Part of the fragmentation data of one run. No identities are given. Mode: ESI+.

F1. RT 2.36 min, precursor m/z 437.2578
59.0623 146
195.0374 55
295.1867 131
295.2050 62
313.2067 60
355.2076 40
377.1988 999
378.1999 31
395.2040 197
437.2538 163

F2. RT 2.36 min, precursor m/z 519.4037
195.0338 111
239.1561 72
239.1669 67
295.1935 111
301.2143 50
303.2399 88
417.1918 88
459.1986 245
502.2238 65
519.4057 999

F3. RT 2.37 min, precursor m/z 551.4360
59.0627 48
295.1930 999
313.2043 270
357.1853 26
471.3614 30
491.2211 83
491.2425 72
491.2805 21
516.2688 42
551.4356 881

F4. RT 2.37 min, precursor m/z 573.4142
195.0369 288
256.9667 60
453.1778 779
471.1914 175
513.2114 91
513.2396 70
513.3310 175
555.4188 44
555.4417 146
573.4183 999

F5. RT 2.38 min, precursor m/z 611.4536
278.2176 90
279.2278 96
295.1937 999
313.2035 329
356.0697 106
551.4340 811
558.4495 295
576.4717 381
594.4828 415
611.4531 216

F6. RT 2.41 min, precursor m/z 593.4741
195.0351 96
295.1910 75
462.3580 80
473.2309 73
533.3512 169
557.4493 151
558.4531 334
575.4582 279
576.4706 196
593.4711 999

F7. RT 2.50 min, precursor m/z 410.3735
59.0627 231
149.0231 999
167.0334 84
261.1469 130
279.1582 112
328.2305 112
375.2971 75
393.2266 376
393.3370 67
410.3748 556

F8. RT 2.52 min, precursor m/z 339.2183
59.0622 19
98.9779 24
114.9650 26
158.9982 158
319.1984 43
321.2074 999
322.1072 15
339.2227 320

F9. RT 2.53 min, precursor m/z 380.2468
170.9917 24
185.0070 25
222.1593 20
264.2669 22
321.2122 999
322.2220 33
339.1759 34
339.2168 91
363.3255 44
380.2463 273

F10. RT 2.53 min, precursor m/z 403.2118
217.0208 6
321.2137 35
343.2066 7
343.2215 36
361.2095 33
403.2121 999

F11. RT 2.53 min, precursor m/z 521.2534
184.0656 123
195.0394 140
217.0188 304
238.9994 824
327.2272 319
378.0933 196
434.1723 105
461.2319 151
504.2418 244
521.2550 999

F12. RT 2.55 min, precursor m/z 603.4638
321.2103 999
339.2209 183
603.4619 656

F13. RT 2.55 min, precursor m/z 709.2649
146.8703 22
232.9822 38
250.9922 37
324.9068 140
342.9167 20
342.9340 10
427.0132 999
445.0218 149
547.3698 19
709.2651 969

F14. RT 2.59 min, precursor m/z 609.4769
327.2266 999
415.2102 174
489.2269 13
489.3248 16
518.2557 12
551.4058 18
556.4275 13
574.4464 13
592.4659 34
609.4814 162

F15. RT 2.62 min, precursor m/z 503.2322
147.0192 119
241.0634 70
309.1335 56
309.1526 48
321.0282 396
321.2125 62
339.2267 64
377.0897 999
433.1545 313
503.2318 892

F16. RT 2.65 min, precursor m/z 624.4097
59.0629 337
104.1097 32
184.0755 21
259.0068 13
479.1977 17
562.2980 56
564.3614 56
606.4601 78
624.4064 999

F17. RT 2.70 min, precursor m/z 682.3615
337.0174 7
393.0863 8
525.1791 27
581.2407 117
637.3028 216
682.3597 999

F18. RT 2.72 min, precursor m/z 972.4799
525.1802 21
581.2398 161
637.3022 999
638.3000 19
654.3280 241
972.4786 182

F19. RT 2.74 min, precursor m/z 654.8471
337.0241 57
393.0857 60
469.1161 30
525.1800 161
526.1851 32
581.2421 568
582.2455 134
637.3036 999
638.3090 357

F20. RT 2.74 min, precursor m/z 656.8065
525.1795 59
527.1877 82
581.2437 220
582.2469 112
583.2463 403
637.3026 554
639.3078 999
640.3162 98
654.3281 73
656.8068 141

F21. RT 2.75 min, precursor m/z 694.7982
59.0629 582
579.5316 999
581.2404 151
634.4390 110
637.2933 371
637.3218 79
637.3574 32
656.2737 249
686.2901 33
694.7941 220

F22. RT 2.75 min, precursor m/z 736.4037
83.0867 11
100.1134 115
581.2357 12
736.4062 999

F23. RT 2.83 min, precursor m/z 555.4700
59.0630 317
207.0284 40
224.0648 85
282.0464 51
355.0628 57
356.0784 65
371.1026 67
372.1088 155
473.2248 45
555.4709 999

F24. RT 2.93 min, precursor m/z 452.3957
59.0642 42
89.0620 185
133.0850 303
139.0778 32
141.1283 49
239.1480 604
418.0999 113
434.3784 57
435.3658 370
452.3894 999

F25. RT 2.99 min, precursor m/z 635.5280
59.0627 135
337.1998 95
353.2066 35
355.2162 613
373.2254 161
509.2817 29
555.4609 53
579.2122 57
599.4257 62
635.5324 999

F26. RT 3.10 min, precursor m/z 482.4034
89.0590 197
133.0887 180
177.1103 55
196.0313 99
283.1769 856
419.3905 48
429.3788 73
465.3678 126
465.3848 152
482.4003 999

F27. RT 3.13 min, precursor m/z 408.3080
81.0198 119
149.0237 114
178.1211 126
192.1329 107
221.1747 771
250.1773 936
266.1728 518
362.3022 333
406.2934 364
408.3040 999

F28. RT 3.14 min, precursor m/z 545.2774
131.0239 12
144.9440 14
165.0313 37
183.0433 156
229.0022 342
240.0797 23
379.0957 15
379.1106 52
435.1690 999
545.2773 332

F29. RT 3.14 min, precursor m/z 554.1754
207.0318 110
223.0634 259
281.0517 199
297.0794 61
341.0095 46
355.0707 579
371.1006 999
519.1401 80
537.4430 58
554.1764 321

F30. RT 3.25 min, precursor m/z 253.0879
59.0627 474
88.9382 24
114.9526 37
116.9683 758
134.9789 72
152.9900 41
195.0356 999
253.0903 116

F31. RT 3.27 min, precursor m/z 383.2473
322.2039 10
323.2248 999
324.2265 13
324.2472 13
341.2369 209
342.2521 10
359.2289 11
359.2578 19
383.2500 115

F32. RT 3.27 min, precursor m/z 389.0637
116.9681 246
134.9772 33
152.9890 15
159.0143 20
195.0356 999
329.0020 11
329.2436 74
371.0531 195
389.0679 56

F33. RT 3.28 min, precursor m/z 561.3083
217.0175 999
367.2702 21
367.2919 110
519.2964 32
561.3081 286

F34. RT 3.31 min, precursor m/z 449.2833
59.0634 56
104.9938 66
149.0330 50
165.0267 42
243.0247 64
367.2823 999
372.1027 47
389.2604 417
417.1651 67
449.2812 420

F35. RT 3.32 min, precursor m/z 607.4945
203.1430 44
217.0216 57
219.1770 113
323.2246 999
341.2226 47
341.2384 156
547.2526 96
549.3452 36
581.2648 37
607.4957 948

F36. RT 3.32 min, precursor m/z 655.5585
59.0632 100
219.1763 20
525.1762 61
526.1968 51
582.2460 320
638.3077 978
655.5617 999

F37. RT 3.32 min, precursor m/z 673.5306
195.0375 23
253.0892 17
329.2440 999
367.2831 148
389.2656 65
548.0127 46
613.4398 27
613.4904 16
613.5341 22
673.5321 425

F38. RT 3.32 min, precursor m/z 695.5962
59.0618 43
217.0178 194
329.2372 65
351.3089 999
411.0445 264
580.5272 322
635.4147 36
635.4490 133
635.5018 60
695.5925 261

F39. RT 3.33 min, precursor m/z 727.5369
309.2098 155
323.2263 163
327.2236 41
341.2339 70
383.2497 110
443.2610 185
607.4990 164
667.5121 999
668.5380 26
685.5458 23

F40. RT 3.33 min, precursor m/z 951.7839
309.2086 50
323.2192 72
327.2282 18
341.2324 20
383.2438 55
607.4955 183
667.5159 999
685.5181 17
891.7539 61
951.7859 252

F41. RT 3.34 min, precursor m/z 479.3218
59.0626 317
59.0906 42
195.0362 95
309.2124 107
314.9877 144
323.2329 73
323.2532 73
419.2145 111
443.3813 57
479.3228 999

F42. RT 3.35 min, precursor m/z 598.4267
163.1114 12
203.1436 22
204.1473 14
219.1743 999
220.1776 704
525.3151 19
545.4907 29
581.3748 98

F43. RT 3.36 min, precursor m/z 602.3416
166.0250 174
217.0195 803
219.1736 237
221.1759 608
250.1776 642
266.1715 295
362.2997 282
384.1885 171
408.3125 999
482.2159 233

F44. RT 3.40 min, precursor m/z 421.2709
113.0004 202
169.0260 999
198.9551 71
256.9643 142
257.0009 144
314.0041 55
338.9687 135
376.2457 150
404.1599 62
421.2709 757

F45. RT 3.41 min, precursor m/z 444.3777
59.0629 809
310.2159 20
311.2949 21
323.2253 21
324.2307 78
328.2216 13
342.2357 20
384.2493 17
427.3135 9
444.3785 999

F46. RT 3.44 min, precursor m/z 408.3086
81.0205 171
149.0230 544
195.1247 236
221.1756 933
250.1786 999
266.1729 317
362.2995 180
391.2820 210
391.3350 196
408.3064 549

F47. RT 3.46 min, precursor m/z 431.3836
59.0626 19
116.9683 155
134.9783 34
195.0357 626
237.0820 999
244.1894 21
244.2538 23
312.2992 30
371.2239 24
414.3328 25

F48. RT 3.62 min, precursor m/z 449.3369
59.0629 999
83.0486 37
170.9106 35
171.1269 27
195.0360 87
281.0515 23
326.9089 37
356.0734 67
387.0765 27
449.3317 951

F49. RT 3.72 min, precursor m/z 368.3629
59.0630 999
59.0833 17
149.0263 41
195.0320 21
310.0418 26
333.2083 31
333.2822 23
351.2155 26
351.2513 40
368.3652 345

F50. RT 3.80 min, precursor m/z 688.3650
105.0703 130
271.1353 106
411.2010 93
431.2249 311
511.2426 118
549.2646 151
549.2911 127
551.2819 606
671.3323 857
688.3713 999

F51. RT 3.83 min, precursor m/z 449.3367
59.0630 999
195.0352 95
356.0619 64
432.1933 18
449.3313 902

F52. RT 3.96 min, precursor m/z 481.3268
195.0395 212
208.0399 61
223.0705 189
282.0653 94
327.2850 999
420.9568 115
420.9881 86
446.1392 59
446.3524 89
481.3227 154

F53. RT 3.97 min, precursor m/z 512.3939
327.2047 270
333.3136 167
361.3437 183
379.3541 595
391.3477 167
421.3637 999
449.3609 498
467.3710 427
477.3658 241
495.3716 850

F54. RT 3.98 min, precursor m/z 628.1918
223.0636 241
267.0021 150
281.0503 166
297.0794 120
341.0219 157
355.0699 869
371.1028 999
429.0895 121
445.1222 253
628.1947 489

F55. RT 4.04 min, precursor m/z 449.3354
59.0629 880
116.9713 32
195.0339 25
195.0472 13
216.9476 21
255.1396 22
330.9264 17
391.1763 28
431.0276 19
449.3350 999

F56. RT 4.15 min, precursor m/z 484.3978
59.0623 30
285.1849 35
455.3500 147
467.3704 103
484.4048 999

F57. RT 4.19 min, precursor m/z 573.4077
59.0643 999
195.0374 677
295.2190 126
529.2666 168
531.3239 169

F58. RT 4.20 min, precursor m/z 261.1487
98.9767 999
99.9820 209
140.0016 223
158.9929 343
160.0037 159
160.0383 265
180.9787 225
187.1276 172
201.0230 237
261.1505 541

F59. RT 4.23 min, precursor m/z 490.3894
83.0886 19
100.1134 653
391.2747 82
490.3855 999

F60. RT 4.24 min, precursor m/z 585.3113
116.9681 139
134.9768 25
195.0360 999
465.3503 38

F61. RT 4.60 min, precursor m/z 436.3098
149.0260 22
295.1948 20
309.2145 20
324.2255 42
374.2701 70
376.2871 534
394.2963 109
418.3394 22
419.3136 17
436.3058 999

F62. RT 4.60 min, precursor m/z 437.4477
83.0873 92
100.1129 999
256.9635 60
296.1914 23
375.2681 111
376.2843 62
377.2888 468
395.3009 114
419.3762 21
437.4454 414

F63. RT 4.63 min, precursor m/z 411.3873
67.0541 38
74.0613 45
74.0986 42
109.1036 374
127.1114 74
149.0232 49
217.0179 999
232.9822 34
338.3423 95
393.3721 199

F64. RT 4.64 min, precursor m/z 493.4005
59.0629 698
217.0154 248
238.9992 652
364.1809 337
376.2905 93
433.0134 100
440.2971 152
476.2763 158
476.3091 473
493.4049 999

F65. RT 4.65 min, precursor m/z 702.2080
223.0647 224
267.0010 170
281.0531 236
315.0959 100
341.0191 330
355.0728 797
371.1013 607
429.0884 511
445.1201 420
702.2078 999

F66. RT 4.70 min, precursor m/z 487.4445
59.0634 592
146.8753 47
149.0168 28
232.9823 35
270.2456 51
324.9078 70
427.0084 256
445.3698 65
469.3555 159
487.4463 999

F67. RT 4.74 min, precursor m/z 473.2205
147.0210 112
147.1171 38
165.0312 43
210.9926 29
229.0035 41
305.0334 49
361.0974 95
361.1930 30
417.1589 999
473.2217 419

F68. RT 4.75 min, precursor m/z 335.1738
59.0627 162
193.0435 147
215.1405 77
232.9884 81
243.1727 411
256.9633 858
271.2094 999
279.1230 705

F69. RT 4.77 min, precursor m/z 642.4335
453.1210 44
505.3517 50
509.1851 77
512.1912 97
513.1980 123
568.2567 51
569.2599 96
621.3087 60
625.3198 999
642.4344 41

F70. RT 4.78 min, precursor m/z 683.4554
59.0635 30
510.1841 134
511.1932 204
566.2493 40
567.2534 175
621.3115 79
622.3105 294
623.3126 999
624.4293 59
683.4554 35

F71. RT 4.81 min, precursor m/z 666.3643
223.0520 14
271.2043 14
279.1149 16
335.1761 24
433.1544 29
453.1227 29
509.1844 112
565.2462 84
621.3083 975
666.3662 999

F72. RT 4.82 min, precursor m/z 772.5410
184.0726 119
509.1807 9
565.2454 16
621.3133 111
638.3270 31
643.3014 8
698.3164 14
772.5490 999

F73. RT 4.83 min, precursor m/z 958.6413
335.1767 20
453.1173 13
509.1828 83
565.2469 102
621.3079 999
958.6393 411

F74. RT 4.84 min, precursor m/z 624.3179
280.1171 24
336.1807 22
454.1251 28
455.1292 51
456.1344 40
511.1891 129
512.1960 165
567.2560 52
568.2570 134
624.3192 999

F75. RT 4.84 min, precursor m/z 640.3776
280.1183 32
336.1814 36
454.1261 51
455.1285 66
510.1889 130
511.1913 262
566.2504 65
567.2543 240
622.3123 65
623.3152 999

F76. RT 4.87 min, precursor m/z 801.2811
184.0749 53
643.2944 885
659.2783 23
683.5045 19
757.5079 10
782.5789 30
783.5532 36
783.5706 60
801.2845 999

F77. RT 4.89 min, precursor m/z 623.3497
223.0523 125
224.0552 108
280.1182 114
336.1815 115
454.1267 178
455.1281 218
510.1881 488
511.1903 999
566.2521 165
567.2533 800

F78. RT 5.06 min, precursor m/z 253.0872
59.0631 399
88.9380 44
114.9541 17
116.9686 681
134.9781 52
152.9897 35
195.0359 999
253.0884 152

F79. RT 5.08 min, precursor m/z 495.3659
115.0359 14
125.0595 162
153.0552 131
169.0543 79
175.1112 71
321.2527 97
390.9983 80
419.3493 999
419.3789 165
495.3633 812

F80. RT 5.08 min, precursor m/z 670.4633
105.0666 85
385.2871 98
481.3807 36
505.3573 93
625.3984 249
625.4349 42
670.4704 999

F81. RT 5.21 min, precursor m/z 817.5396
163.1100 64
219.1730 166
526.2850 37
576.2668 115
632.3293 283
688.3951 563
697.5206 58
744.4559 228
800.5208 82
817.5485 999

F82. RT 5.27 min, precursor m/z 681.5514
59.0631 104
468.4688 65
498.4800 117
621.0617 74
622.4359 56
622.4647 37
622.4848 246
622.5058 19
623.3887 37
681.5453 999

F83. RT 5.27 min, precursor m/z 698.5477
146.9823 20
514.4444 39
514.4644 85
515.4611 658
638.4501 135
639.4518 999
640.4426 23
640.4761 35

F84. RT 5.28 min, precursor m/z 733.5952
125.0031 15
184.0734 511
675.5445 999
715.4805 23
715.5673 23
733.5857 500

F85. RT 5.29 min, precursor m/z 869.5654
184.0731 224
675.5404 999
697.5241 25
698.5262 12
833.4459 51
838.4908 13
869.5637 260

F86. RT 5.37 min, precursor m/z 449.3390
59.0629 665
130.9294 50
195.0365 141
419.2437 89
432.3258 90
449.3372 999

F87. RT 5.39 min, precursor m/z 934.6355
471.2271 114
527.3060 135
637.2863 171
693.3489 170
693.3796 155
731.4314 136
749.4208 413
787.4564 110
805.4854 149
934.6369 999

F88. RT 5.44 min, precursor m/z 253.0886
59.0630 433
88.9383 22
114.9515 25
116.9679 635
134.9776 53
152.9900 26
195.0359 999
253.0887 112

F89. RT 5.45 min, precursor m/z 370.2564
118.9216 37
162.9471 204
184.0748 40
222.0211 47
252.1471 22
262.2509 162
353.3419 20
361.2506 192
361.2777 20
370.2580 999

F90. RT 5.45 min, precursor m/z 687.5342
59.0615 38
184.0744 442
195.0375 111
493.3528 27
687.5338 999

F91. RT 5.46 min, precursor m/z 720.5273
184.0716 97
239.0882 19
500.4827 146
518.4919 136
621.3414 405
621.3639 127
650.4060 32
680.4347 48
690.9921 38
720.5317 999

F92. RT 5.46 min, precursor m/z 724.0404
86.0951 16
146.9809 34
280.2588 39
540.4720 749
541.4785 179
664.4670 999
665.4656 271
665.5079 17
721.2077 50
724.0322 27

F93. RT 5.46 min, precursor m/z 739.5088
162.9548 28
184.0723 65
400.2098 20
444.2240 134
503.2882 163
540.4561 46
556.4430 23
680.4146 102
680.4404 164
739.5118 999

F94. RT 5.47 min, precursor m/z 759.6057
184.0738 538
185.0769 38
683.5649 11
699.5298 19
701.5583 999
757.1774 11

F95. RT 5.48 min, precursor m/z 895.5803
184.0738 221
701.5574 999
724.5498 20
895.5896 239

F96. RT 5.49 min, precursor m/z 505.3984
59.0634 282
165.0887 31
217.1142 22
408.3507 39
445.3233 21
445.3618 139
445.3784 31
470.3495 21
470.3748 53
505.4030 999

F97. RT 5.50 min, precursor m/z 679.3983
59.0634 618
184.0734 999
185.0775 257
186.0818 93
621.3423 407
621.3660 143

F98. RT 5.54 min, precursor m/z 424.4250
59.0628 999
89.0629 13
133.0843 42
149.0251 27
239.1461 99
364.2504 18
389.3474 12
407.3376 77
407.3694 12
424.4221 420

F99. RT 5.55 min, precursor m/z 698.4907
119.0883 220
413.3260 416
504.4418 446
514.4755 169
515.4528 338
515.4748 169
533.3680 215
533.4023 172
639.4575 808
653.4384 999

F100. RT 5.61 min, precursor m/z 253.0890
59.0634 449
88.9379 25
114.9526 21
116.9689 715
134.9805 70
152.9899 29
195.0372 999
253.0917 79

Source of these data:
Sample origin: Homo sapiens
Method: positive mode QTOF
Material: fasted plasma
Clinical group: healthy control
Dataset: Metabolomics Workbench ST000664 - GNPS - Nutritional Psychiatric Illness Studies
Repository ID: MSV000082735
